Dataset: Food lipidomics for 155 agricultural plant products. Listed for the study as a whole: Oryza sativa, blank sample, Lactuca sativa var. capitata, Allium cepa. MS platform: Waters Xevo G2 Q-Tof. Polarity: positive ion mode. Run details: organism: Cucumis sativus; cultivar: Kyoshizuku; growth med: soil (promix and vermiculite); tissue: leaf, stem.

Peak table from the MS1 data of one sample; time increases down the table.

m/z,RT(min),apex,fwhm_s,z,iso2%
279.152,0.96,5.0e2,2,-,-
147.935,0.96,8.5e2,3,-,-
199.172,0.96,4.1e2,2,-,-
182.988,0.96,3.8e2,1,-,-
188.961,0.97,7.5e2,5,-,-
197.004,0.97,6.5e2,2,-,-
144.985,0.97,5.6e2,4,-,-
128.108,0.97,3.9e2,8,-,-
227.203,0.99,3.8e2,2,-,-
222.113,0.99,3.5e2,2,-,-
171.155,0.99,4.5e2,2,-,-
185.161,0.99,3.9e2,3,-,-
138.076,1.01,3.5e2,1,-,-
203.112,1.02,4.7e2,3,-,-
170.127,1.03,6.5e2,5,-,-
144.980,1.03,4.0e2,2,-,-
199.168,1.05,6.3e2,8,-,-
169.136,1.05,4.0e2,2,-,-
294.203,1.05,1.6e3,2,-,-
188.959,1.05,5.2e2,3,-,-
215.023,1.06,4.1e2,2,-,-
277.180,1.07,8.1e2,5,-,-
128.104,1.08,5.8e2,2,-,-
203.107,1.08,5.2e2,3,-,-
129.103,1.08,4.2e2,1,-,-
327.229,1.09,5.9e2,2,-,-
190.958,1.09,6.9e2,7,-,-
144.984,1.09,4.1e2,5,-,-
183.150,1.10,3.7e2,3,-,-
182.987,1.10,3.9e2,2,-,-
213.187,1.12,5.4e2,4,-,-
197.001,1.13,5.3e2,2,-,-
235.176,1.14,4.6e2,2,-,-
199.173,1.14,3.9e2,5,-,-
207.168,1.14,3.5e2,2,-,-
199.162,1.15,4.2e2,2,-,-
171.150,1.15,8.1e2,10,-,-
182.984,1.15,8.2e2,1,-,-
600.417,1.15,3.9e2,2,-,-
327.229,1.17,3.7e2,2,-,-
277.221,1.17,4.6e2,2,-,-
182.992,1.17,3.8e2,2,-,-
170.130,1.18,6.5e2,2,-,-
219.175,1.18,3.5e2,2,-,-
155.970,1.19,5.3e2,2,-,-
293.204,1.19,3.8e2,2,-,-
373.255,1.20,8.7e2,2,-,-
277.215,1.20,1.3e3,3,-,-
188.959,1.20,8.5e2,12,-,-
601.418,1.20,3.9e2,2,-,-
129.101,1.20,3.7e2,1,-,-
196.999,1.21,6.2e2,6,-,-
391.259,1.21,6.3e2,3,-,-
275.203,1.21,4.7e2,4,-,-
316.322,1.21,4.7e2,2,-,-
251.189,1.22,3.4e2,2,-,-
181.126,1.23,7.0e2,2,-,-
391.251,1.23,4.3e2,2,-,-
207.160,1.23,4.3e2,4,-,-
277.219,1.24,1.3e3,2,-,-
147.932,1.24,1.1e3,18,-,-
170.129,1.24,7.4e2,5,-,-
601.409,1.25,8.1e2,1,-,-
317.291,1.25,6.9e2,1,-,-
129.102,1.25,4.4e2,3,-,-
182.981,1.25,6.6e2,1,-,-
227.201,1.25,4.1e2,1,-,-
199.168,1.26,6.2e2,2,-,-
258.122,1.26,6.0e2,2,-,-
114.092,1.26,4.9e2,2,-,-
601.417,1.27,4.2e2,2,-,-
599.419,1.27,4.0e2,1,-,-
171.148,1.27,9.6e2,9,-,-
181.118,1.27,3.4e2,5,-,-
618.428,1.28,5.7e2,2,-,-
241.218,1.28,3.8e2,3,-,-
206.091,1.29,4.2e2,7,-,-
191.069,1.29,8.5e2,4,-,-
301.146,1.30,3.8e2,5,-,-
217.106,1.31,5.8e2,4,-,-
301.140,1.31,3.4e2,5,-,-
209.082,1.32,1.7e3,6,-,-
191.073,1.32,8.9e2,5,-,-
167.035,1.32,8.5e2,6,-,-
267.173,1.32,6.8e2,5,1,-
383.255,1.32,5.3e2,6,-,-
171.152,1.33,8.1e2,5,-,-
338.231,1.33,3.4e2,4,-,-
183.145,1.35,3.6e2,3,-,-
476.274,1.36,1.0e3,4,-,-
155.973,1.36,3.8e2,3,-,-
181.123,1.36,3.4e2,5,-,-
281.165,1.37,7.2e2,7,-,-
383.260,1.37,4.1e2,3,-,-
251.121,1.37,3.6e2,4,-,-
167.039,1.37,3.6e2,3,-,-
399.245,1.37,4.3e2,2,-,-
600.410,1.38,3.7e2,2,-,-
197.001,1.38,4.6e2,11,-,-
227.204,1.38,4.2e2,3,-,-
191.069,1.38,4.1e2,2,-,-
520.329,1.39,4.3e2,5,-,-
171.151,1.40,7.2e2,2,-,-
870.507,1.40,3.5e2,3,-,-
170.130,1.41,8.0e2,3,-,-
618.436,1.41,6.9e2,2,-,-
114.094,1.41,3.4e2,2,-,-
316.322,1.42,6.8e2,3,-,-
599.412,1.42,4.5e2,1,-,-
476.281,1.42,8.9e2,5,-,-
188.964,1.43,4.1e2,2,-,-
169.134,1.43,5.5e2,4,-,-
600.419,1.43,4.6e2,2,-,-
188.955,1.44,6.8e2,2,-,-
171.153,1.44,5.6e2,2,-,-
520.322,1.44,3.9e2,3,-,-
519.326,1.44,1.5e3,12,-,-
185.116,1.45,5.0e2,1,-,-
642.242,1.46,7.1e2,2,-,-
599.406,1.46,5.4e2,3,-,-
600.412,1.46,5.2e2,2,-,-
357.296,1.46,4.2e2,2,-,-
213.154,1.46,3.4e2,3,-,-
190.958,1.47,1.0e3,13,-,-
149.932,1.48,1.1e3,18,-,-
601.425,1.48,8.5e2,3,1,-
277.219,1.48,4.3e2,2,-,-
227.201,1.48,3.6e2,2,-,-
171.149,1.48,1.2e3,3,-,-
169.138,1.48,8.1e2,1,-,-
617.408,1.48,3.7e2,2,-,-
643.235,1.49,1.0e3,6,-,-
642.231,1.49,7.2e2,3,-,-
645.231,1.49,6.2e2,2,-,-
537.305,1.49,5.7e2,1,-,-
295.226,1.49,3.7e2,2,-,-
199.172,1.50,6.3e2,3,-,-
151.124,1.50,4.4e2,2,-,-
644.235,1.50,6.1e2,5,1,-
197.001,1.50,5.4e2,4,-,-
182.982,1.50,5.1e2,2,-,-
251.183,1.50,3.5e2,5,-,-
169.128,1.50,3.4e2,2,-,-
171.142,1.51,6.2e2,7,-,-
128.107,1.51,4.7e2,9,-,-
354.269,1.51,7.1e2,4,-,-
619.431,1.51,5.5e2,3,-,-
147.930,1.52,7.7e2,2,-,-
188.953,1.52,6.8e2,3,-,-
642.221,1.52,6.1e2,2,-,-
616.411,1.52,3.8e2,3,-,-
601.420,1.52,1.3e3,2,-,-
391.275,1.52,4.2e2,2,-,-
410.268,1.52,1.5e3,3,-,-
497.301,1.52,1.1e3,2,-,-
188.958,1.52,9.1e2,7,-,-
255.232,1.52,3.5e2,2,-,-
617.417,1.53,4.8e2,2,-,-
498.316,1.53,4.0e2,3,-,-
546.363,1.53,1.2e3,1,-,-
261.221,1.53,4.9e2,4,-,-
515.322,1.53,4.6e2,4,-,-
618.426,1.54,1.3e3,9,-,-
599.401,1.54,5.6e2,1,-,-
618.434,1.54,1.3e3,3,-,-
181.123,1.54,4.9e2,3,-,-
497.311,1.55,1.2e3,4,-,-
383.260,1.55,6.5e2,3,-,-
537.301,1.55,1.5e3,4,-,-
599.408,1.55,6.0e2,1,-,-
335.254,1.56,6.7e2,2,-,-
1037.834,1.56,4.2e2,2,-,-
600.412,1.56,4.9e2,2,-,-
188.960,1.57,1.0e3,2,-,-
170.129,1.57,9.3e2,10,-,-
584.416,1.57,5.4e2,1,-,-
316.284,1.57,4.5e2,3,-,-
155.117,1.58,6.3e2,2,-,-
301.211,1.58,5.2e2,3,-,-
207.160,1.58,4.8e2,2,-,-
1382.780,1.58,4.0e2,1,-,-
188.955,1.59,4.5e2,1,-,-
1038.073,1.59,7.8e2,4,-,-
600.428,1.59,3.4e2,4,-,-
199.173,1.59,5.4e2,3,-,-
603.433,1.59,4.5e2,2,-,-
219.174,1.60,3.4e2,4,-,-
619.428,1.60,7.6e2,3,1,-
599.406,1.60,3.6e2,1,-,-
1037.819,1.61,1.2e3,4,-,-
302.218,1.61,4.0e2,1,-,-
518.332,1.61,3.9e2,2,-,-
712.495,1.61,3.5e2,2,-,-
583.412,1.61,1.0e3,6,-,-
521.342,1.61,7.2e2,8,-,-
600.403,1.61,5.0e2,2,-,-
1037.070,1.62,1.7e3,4,2,-
318.303,1.62,4.5e2,2,-,-
144.985,1.62,3.6e2,2,-,-
142.121,1.62,3.4e2,2,-,-
1036.818,1.62,7.3e2,4,-,-
354.268,1.62,5.6e2,3,-,-
279.165,1.63,4.6e2,2,-,-
149.027,1.63,7.2e2,2,-,-
1037.056,1.63,6.4e2,2,-,-
585.424,1.64,5.4e2,2,-,-
129.104,1.64,3.7e2,1,-,-
616.413,1.64,3.6e2,3,-,-
603.426,1.64,5.0e2,3,-,-
313.275,1.64,4.0e2,5,-,-
188.959,1.65,9.3e2,7,-,-
403.230,1.65,6.6e2,2,-,-
147.932,1.66,9.2e2,8,-,-
328.282,1.66,8.6e2,5,-,-
128.108,1.66,6.6e2,4,-,-
601.401,1.66,6.8e2,2,-,-
583.423,1.66,6.1e2,3,-,-
633.412,1.66,3.7e2,3,-,-
615.397,1.67,5.4e2,4,-,-
478.291,1.67,5.2e2,2,-,-
284.335,1.67,4.7e2,2,-,-
241.215,1.67,3.6e2,2,-,-
301.214,1.68,5.3e2,2,-,-
616.411,1.68,4.1e2,3,-,-
227.161,1.68,4.2e2,2,-,-
885.245,1.69,4.5e2,1,-,-
149.023,1.69,5.2e2,4,-,-
344.317,1.69,4.7e2,3,-,-
343.302,1.69,4.5e2,3,-,-
207.163,1.69,4.1e2,3,-,-
241.211,1.70,3.6e2,2,-,-
279.156,1.70,3.6e2,5,-,-
521.334,1.70,1.1e3,3,1,-
1180.008,1.70,4.1e2,3,-,-
688.474,1.70,4.0e2,3,-,-
674.436,1.71,1.5e3,3,-,-
885.506,1.71,7.4e2,3,-,-
303.304,1.71,4.4e2,2,-,-
856.534,1.71,4.1e2,3,-,-
207.158,1.71,3.4e2,2,-,-
171.149,1.72,9.6e2,7,-,-
1180.349,1.72,4.8e2,4,3,-
885.754,1.72,3.6e2,4,-,-
188.953,1.73,5.6e2,3,-,-
149.926,1.73,8.4e2,3,-,-
675.451,1.73,6.7e2,3,-,-
688.488,1.73,4.2e2,5,-,-
199.170,1.74,8.7e2,7,-,-
147.936,1.74,5.8e2,2,-,-
301.212,1.74,4.5e2,4,-,-
221.155,1.74,3.7e2,3,-,-
169.128,1.74,3.6e2,3,-,-
615.392,1.74,9.5e2,2,-,-
147.931,1.74,9.2e2,10,-,-
620.441,1.74,4.4e2,2,-,-
272.258,1.74,1.1e3,4,-,-
326.376,1.74,1.0e3,4,-,-
1034.080,1.74,8.5e2,3,-,-
197.002,1.74,4.4e2,7,-,-
478.293,1.74,4.4e2,3,-,-
634.416,1.74,3.9e2,2,-,-
213.187,1.74,3.8e2,2,-,-
408.267,1.75,4.8e2,4,-,-
128.106,1.75,4.8e2,4,-,-
183.149,1.75,4.2e2,2,-,-
585.420,1.75,8.2e2,2,-,-
227.197,1.75,5.3e2,3,-,-
617.412,1.75,4.8e2,3,-,-
584.421,1.76,7.1e2,1,-,-
521.350,1.76,6.5e2,2,-,-
632.403,1.76,4.2e2,2,-,-
129.099,1.76,5.0e2,2,-,-
1036.817,1.76,4.3e2,3,-,-
599.391,1.76,4.3e2,2,-,-
1034.345,1.76,4.2e2,3,-,-
620.429,1.76,3.7e2,3,-,-
1032.818,1.77,1.3e3,3,-,-
633.437,1.77,3.9e2,2,-,-
1032.833,1.77,1.3e3,3,2,-
633.413,1.77,7.0e2,9,-,-
619.429,1.78,1.6e3,7,-,-
583.423,1.78,8.5e2,3,-,-
1034.321,1.78,5.0e2,3,-,-
118.088,1.78,3.7e2,3,-,-
565.408,1.78,3.7e2,2,-,-
190.958,1.79,1.4e3,3,-,-
226.162,1.79,3.4e2,2,-,-
149.931,1.79,9.6e2,6,-,-
585.426,1.79,8.7e2,6,-,-
583.411,1.79,7.3e2,10,-,-
274.160,1.79,6.6e2,3,-,-
690.426,1.80,4.9e2,6,-,-
598.394,1.80,4.6e2,6,-,-
602.423,1.80,1.5e3,2,-,-
367.262,1.80,8.4e2,4,-,-
149.021,1.80,7.8e2,1,-,-
617.430,1.80,5.4e2,2,-,-
1037.318,1.80,3.6e2,2,-,-
600.409,1.81,8.1e2,5,-,-
616.409,1.81,8.0e2,3,-,-
1037.080,1.81,6.0e2,2,-,-
367.253,1.81,5.2e2,2,-,-
241.207,1.81,6.8e2,3,-,-
848.488,1.81,3.7e2,2,-,-
368.272,1.81,3.4e2,2,-,-
784.473,1.81,1.0e3,4,1,-
1088.542,1.81,4.8e2,5,-,-
391.281,1.81,3.4e2,2,-,-
367.268,1.82,7.7e2,4,-,-
169.135,1.82,6.3e2,4,-,-
690.437,1.82,6.1e2,5,-,-
1026.320,1.82,6.0e2,3,-,-
149.024,1.82,5.7e2,11,-,-
532.356,1.83,1.6e3,4,-,-
620.401,1.83,7.9e2,4,-,-
621.415,1.83,4.1e2,3,-,-
574.366,1.84,9.8e2,4,-,-
533.352,1.84,6.1e2,4,-,-
989.324,1.84,5.3e2,3,-,-
597.398,1.84,5.2e2,3,-,-
634.421,1.84,5.2e2,4,1,-
575.380,1.84,4.0e2,3,-,-
1026.084,1.85,6.2e2,4,-,-
584.439,1.85,5.9e2,4,-,-
989.799,1.85,3.9e2,4,-,-
586.439,1.86,4.3e2,5,-,-
129.104,1.86,3.6e2,4,-,-
742.476,1.87,1.7e3,5,1,-
170.131,1.87,1.1e3,3,-,-
228.230,1.87,9.4e2,3,-,-
747.428,1.87,6.6e2,6,-,-
747.419,1.87,7.1e2,4,-,-
1022.329,1.87,1.3e3,4,-,-
1022.066,1.87,1.1e3,2,2,-
600.428,1.87,9.3e2,3,-,-
617.420,1.87,5.5e2,4,-,-
1021.814,1.87,4.4e2,1,-,-
618.407,1.88,8.0e2,2,-,-
1022.821,1.88,7.8e2,2,-,-
746.415,1.88,6.9e2,4,-,-
1002.602,1.88,4.6e2,2,-,-
227.205,1.88,4.2e2,2,-,-
1026.830,1.88,1.1e3,2,-,-
586.425,1.88,7.4e2,5,-,-
763.422,1.88,6.7e2,3,-,-
561.376,1.88,5.4e2,1,-,-
169.131,1.88,5.1e2,2,-,-
759.470,1.89,7.5e2,4,-,-
599.405,1.89,3.7e2,2,-,-
1027.065,1.89,9.6e2,5,-,-
147.933,1.89,8.5e2,6,-,-
614.237,1.90,1.7e3,5,-,-
672.421,1.90,1.1e3,7,1,-
1026.329,1.90,5.7e2,6,-,-
758.468,1.90,1.4e3,5,-,-
616.245,1.90,1.3e3,2,-,-
330.297,1.90,6.6e2,4,-,-
688.482,1.90,4.1e2,3,-,-
1026.820,1.91,1.6e3,3,-,-
344.318,1.91,7.4e2,2,-,-
181.123,1.91,6.4e2,14,-,-
857.544,1.91,4.8e2,2,-,-
633.414,1.91,8.6e2,2,-,-
1027.084,1.91,7.3e2,3,-,-
1030.587,1.91,4.9e2,2,-,-
169.136,1.91,4.2e2,3,-,-
155.113,1.91,3.6e2,3,-,-
741.459,1.91,1.7e3,4,-,-
1026.569,1.91,8.2e2,4,1,-
1027.304,1.91,7.6e2,2,-,-
632.410,1.91,4.8e2,2,-,-
600.394,1.91,4.1e2,2,-,-
616.406,1.92,1.1e3,4,-,-
782.494,1.92,6.2e2,3,-,-
604.437,1.92,5.1e2,1,-,-
546.352,1.92,3.5e2,2,-,-
1022.579,1.92,7.1e2,1,-,-
283.262,1.92,5.6e2,2,-,-
391.280,1.92,4.6e2,2,-,-
672.415,1.92,4.2e2,3,-,-
344.313,1.93,1.1e3,1,-,-
171.142,1.93,3.6e2,3,-,-
1002.614,1.93,3.4e2,3,-,-
1002.588,1.93,6.5e2,4,-,-
1018.562,1.93,5.9e2,2,-,-
840.528,1.93,4.3e2,2,-,-
774.489,1.93,3.8e2,2,-,-
217.106,1.93,3.7e2,2,-,-
167.108,1.93,3.7e2,6,-,-
183.148,1.94,5.0e2,2,-,-
843.511,1.94,3.4e2,1,-,-
522.348,1.94,9.4e2,9,-,-
583.410,1.94,7.0e2,3,-,-
597.392,1.94,5.4e2,2,-,-
742.461,1.94,4.4e2,4,-,-
207.159,1.94,3.8e2,2,-,-
262.223,1.95,5.9e2,1,-,-
522.364,1.95,5.7e2,2,-,-
634.420,1.95,5.2e2,4,-,-
1000.590,1.95,3.7e2,2,-,-
